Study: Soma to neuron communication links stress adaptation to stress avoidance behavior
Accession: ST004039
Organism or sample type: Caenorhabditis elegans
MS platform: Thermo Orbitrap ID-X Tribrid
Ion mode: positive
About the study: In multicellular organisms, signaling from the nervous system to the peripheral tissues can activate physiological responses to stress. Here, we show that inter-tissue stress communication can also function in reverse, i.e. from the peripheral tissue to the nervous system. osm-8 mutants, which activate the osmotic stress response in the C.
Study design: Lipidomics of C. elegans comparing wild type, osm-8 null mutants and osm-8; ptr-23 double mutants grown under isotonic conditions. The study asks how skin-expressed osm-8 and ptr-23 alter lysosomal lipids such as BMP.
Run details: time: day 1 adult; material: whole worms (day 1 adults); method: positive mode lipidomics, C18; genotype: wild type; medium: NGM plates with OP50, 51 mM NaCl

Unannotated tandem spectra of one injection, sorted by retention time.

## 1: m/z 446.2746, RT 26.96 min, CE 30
LARGE [above 50% of base peak]: 88.112
MEDIUM [15-50%]: 59.215 77.501 166.582 204.686

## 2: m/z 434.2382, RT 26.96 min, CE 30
LARGE [above 50% of base peak]: 74.096 88.112
MEDIUM [15-50%]: 60.081 97.065 99.045

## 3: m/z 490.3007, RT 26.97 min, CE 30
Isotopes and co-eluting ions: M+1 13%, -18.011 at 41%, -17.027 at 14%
LARGE [above 50% of base peak]: 59.060 88.112 116.796
MEDIUM [15-50%]: 56.835 58.341 66.346 85.825 92.811 109.015

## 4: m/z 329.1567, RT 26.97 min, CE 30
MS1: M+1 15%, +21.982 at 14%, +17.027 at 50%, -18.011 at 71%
LARGE [above 50% of base peak]: 329.158
MEDIUM [15-50%]: 51.665 73.677 77.705 176.761 222.609

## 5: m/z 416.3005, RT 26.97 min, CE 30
LARGE [above 50% of base peak]: 88.112
MEDIUM [15-50%]: 74.097 89.973 292.938 313.126 366.950

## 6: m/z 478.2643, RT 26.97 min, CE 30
LARGE [above 50% of base peak]: 88.112 97.065 126.898 179.003

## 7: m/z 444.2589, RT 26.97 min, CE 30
LARGE [above 50% of base peak]: 88.112 94.254 102.127 111.806 149.404 161.617 320.580 421.521

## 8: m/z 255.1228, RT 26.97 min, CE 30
LARGE [above 50% of base peak]: 55.508 72.483 86.390 93.737 111.044 114.210

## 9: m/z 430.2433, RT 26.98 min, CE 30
LARGE [above 50% of base peak]: 88.112
MEDIUM [15-50%]: 106.943 208.250 224.979 248.766

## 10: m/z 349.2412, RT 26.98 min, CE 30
LARGE [above 50% of base peak]: 52.582 69.666 71.686 104.995 105.771 145.588 185.649

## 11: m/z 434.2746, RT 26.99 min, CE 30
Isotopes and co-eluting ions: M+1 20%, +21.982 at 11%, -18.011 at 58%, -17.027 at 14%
LARGE [above 50% of base peak]: 88.112 111.080
MEDIUM [15-50%]: 86.823 199.349 262.264

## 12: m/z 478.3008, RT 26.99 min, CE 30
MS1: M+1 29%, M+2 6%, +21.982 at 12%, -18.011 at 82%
LARGE [above 50% of base peak]: 59.060 88.112 97.065 113.059 123.081
MEDIUM [15-50%]: 268.712

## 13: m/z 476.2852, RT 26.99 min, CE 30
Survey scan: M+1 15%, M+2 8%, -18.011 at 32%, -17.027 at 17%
LARGE [above 50% of base peak]: 59.060 88.112 123.080 249.151

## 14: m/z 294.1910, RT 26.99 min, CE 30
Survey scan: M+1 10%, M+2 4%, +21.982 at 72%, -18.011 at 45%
LARGE [above 50% of base peak]: 205.654

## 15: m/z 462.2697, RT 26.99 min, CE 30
LARGE [above 50% of base peak]: 88.112 97.064 102.128 113.059 169.085

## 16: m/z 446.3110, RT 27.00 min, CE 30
LARGE [above 50% of base peak]: 88.112
MEDIUM [15-50%]: 59.060 93.674 104.974 209.531

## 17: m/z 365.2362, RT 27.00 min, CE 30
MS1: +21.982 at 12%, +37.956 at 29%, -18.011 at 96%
LARGE [above 50% of base peak]: 59.060 67.000 69.995 97.065 338.005

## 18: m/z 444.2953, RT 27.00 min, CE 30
LARGE [above 50% of base peak]: 88.112 114.000 252.411 311.071
MEDIUM [15-50%]: 90.397

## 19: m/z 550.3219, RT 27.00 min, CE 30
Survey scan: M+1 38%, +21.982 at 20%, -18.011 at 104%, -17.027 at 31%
LARGE [above 50% of base peak]: 67.277 72.669 73.420 75.356 143.867 151.530 168.171 339.884

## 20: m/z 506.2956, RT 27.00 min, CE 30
LARGE [above 50% of base peak]: 59.060 88.112 97.065 123.080
MEDIUM [15-50%]: 99.044 130.095 155.111 388.237

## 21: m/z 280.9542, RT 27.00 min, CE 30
LARGE [above 50% of base peak]: 104.992
MEDIUM [15-50%]: 54.178 244.862 261.465
SMALL [below 15%]: 257.531

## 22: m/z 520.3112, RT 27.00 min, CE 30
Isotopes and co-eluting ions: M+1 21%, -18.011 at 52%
LARGE [above 50% of base peak]: 88.112 97.065 99.044 239.034

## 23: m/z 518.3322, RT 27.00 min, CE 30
LARGE [above 50% of base peak]: 65.568 67.699 72.789 88.112 106.343 190.366 409.618

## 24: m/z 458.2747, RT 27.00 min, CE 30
LARGE [above 50% of base peak]: 59.061 70.090 88.112 89.869 146.055 183.189 327.256

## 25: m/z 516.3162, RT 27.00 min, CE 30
LARGE [above 50% of base peak]: 57.756 58.364 59.060 62.313 91.082 151.776

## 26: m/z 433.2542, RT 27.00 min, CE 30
LARGE [above 50% of base peak]: 59.060 88.112
MEDIUM [15-50%]: 112.848 162.944

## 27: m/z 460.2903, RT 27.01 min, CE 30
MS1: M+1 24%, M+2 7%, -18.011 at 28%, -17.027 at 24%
LARGE [above 50% of base peak]: 59.060 65.027 88.112 98.953 119.086 134.900 180.880 241.261 329.783

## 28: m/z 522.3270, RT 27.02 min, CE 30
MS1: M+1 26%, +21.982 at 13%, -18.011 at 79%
LARGE [above 50% of base peak]: 88.112 88.909 99.044 123.081 155.051 211.147 453.822

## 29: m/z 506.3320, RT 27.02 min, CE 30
LARGE [above 50% of base peak]: 59.060 88.112 99.044
MEDIUM [15-50%]: 165.036

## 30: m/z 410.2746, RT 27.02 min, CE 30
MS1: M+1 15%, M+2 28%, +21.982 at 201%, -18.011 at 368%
LARGE [above 50% of base peak]: 61.289 67.602 78.785 118.929 148.219 195.628 338.226

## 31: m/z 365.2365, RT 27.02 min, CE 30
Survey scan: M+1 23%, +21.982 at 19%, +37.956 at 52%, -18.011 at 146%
LARGE [above 50% of base peak]: 91.962 151.668 202.366 295.284

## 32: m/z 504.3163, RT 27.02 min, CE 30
LARGE [above 50% of base peak]: 59.060 88.112 211.938 399.756

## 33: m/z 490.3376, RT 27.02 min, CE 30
LARGE [above 50% of base peak]: 59.060 88.112
MEDIUM [15-50%]: 212.163 229.122

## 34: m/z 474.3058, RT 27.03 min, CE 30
LARGE [above 50% of base peak]: 55.939 88.112 259.854 315.698 388.427

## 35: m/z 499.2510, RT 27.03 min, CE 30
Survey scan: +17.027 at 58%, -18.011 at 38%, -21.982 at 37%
LARGE [above 50% of base peak]: 180.977 181.084 209.209 266.177

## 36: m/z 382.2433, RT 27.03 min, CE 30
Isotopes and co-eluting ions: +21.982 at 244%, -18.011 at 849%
LARGE [above 50% of base peak]: 50.738 82.458 138.243 154.917 155.229

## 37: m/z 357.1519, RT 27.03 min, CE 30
LARGE [above 50% of base peak]: 68.740 139.040 158.824 264.821

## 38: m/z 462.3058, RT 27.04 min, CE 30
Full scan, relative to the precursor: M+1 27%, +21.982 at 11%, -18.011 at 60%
LARGE [above 50% of base peak]: 88.112 97.065 102.128 218.840 336.003
MEDIUM [15-50%]: 54.007 181.229 284.206

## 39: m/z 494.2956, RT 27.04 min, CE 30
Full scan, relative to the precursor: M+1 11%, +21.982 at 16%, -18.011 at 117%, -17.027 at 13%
LARGE [above 50% of base peak]: 59.060 123.080 153.693 428.763

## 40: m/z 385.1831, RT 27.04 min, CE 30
LARGE [above 50% of base peak]: 64.976 88.112 97.065 107.086 109.065 181.992 261.710

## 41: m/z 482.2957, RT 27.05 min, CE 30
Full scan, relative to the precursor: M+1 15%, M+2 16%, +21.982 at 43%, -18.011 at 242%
LARGE [above 50% of base peak]: 53.329 53.486 57.976 77.487 129.297 211.696 346.519

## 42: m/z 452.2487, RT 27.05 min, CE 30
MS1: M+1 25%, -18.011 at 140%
LARGE [above 50% of base peak]: 59.060 81.048 206.810 242.307 246.797 249.979 251.034 413.155

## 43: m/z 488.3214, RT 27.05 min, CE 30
LARGE [above 50% of base peak]: 88.112 96.957 97.064 406.277

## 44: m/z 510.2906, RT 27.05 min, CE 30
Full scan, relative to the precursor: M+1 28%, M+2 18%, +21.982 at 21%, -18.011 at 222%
LARGE [above 50% of base peak]: 66.865 208.976 227.410

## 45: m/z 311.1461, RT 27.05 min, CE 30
LARGE [above 50% of base peak]: 55.792 68.181 70.063 111.081 128.448 134.611 159.799

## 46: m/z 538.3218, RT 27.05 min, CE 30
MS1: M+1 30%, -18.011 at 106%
LARGE [above 50% of base peak]: 115.030 135.822 139.076 215.994 226.053 387.720 464.692 479.915 490.189

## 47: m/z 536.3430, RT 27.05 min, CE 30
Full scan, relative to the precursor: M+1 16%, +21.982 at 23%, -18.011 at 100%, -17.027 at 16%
LARGE [above 50% of base peak]: 82.581 88.935 98.014 150.229

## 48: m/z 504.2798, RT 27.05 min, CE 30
LARGE [above 50% of base peak]: 59.060 75.886 88.112 154.085 231.179 305.211

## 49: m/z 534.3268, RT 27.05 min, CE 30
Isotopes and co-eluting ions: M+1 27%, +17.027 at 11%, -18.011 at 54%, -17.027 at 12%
LARGE [above 50% of base peak]: 102.745 106.462 130.348 147.435 248.655 257.835

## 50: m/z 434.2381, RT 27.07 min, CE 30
LARGE [above 50% of base peak]: 59.060 74.096 88.112 97.065
MEDIUM [15-50%]: 97.924 99.044 423.966

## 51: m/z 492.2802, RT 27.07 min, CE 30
LARGE [above 50% of base peak]: 281.260 393.264
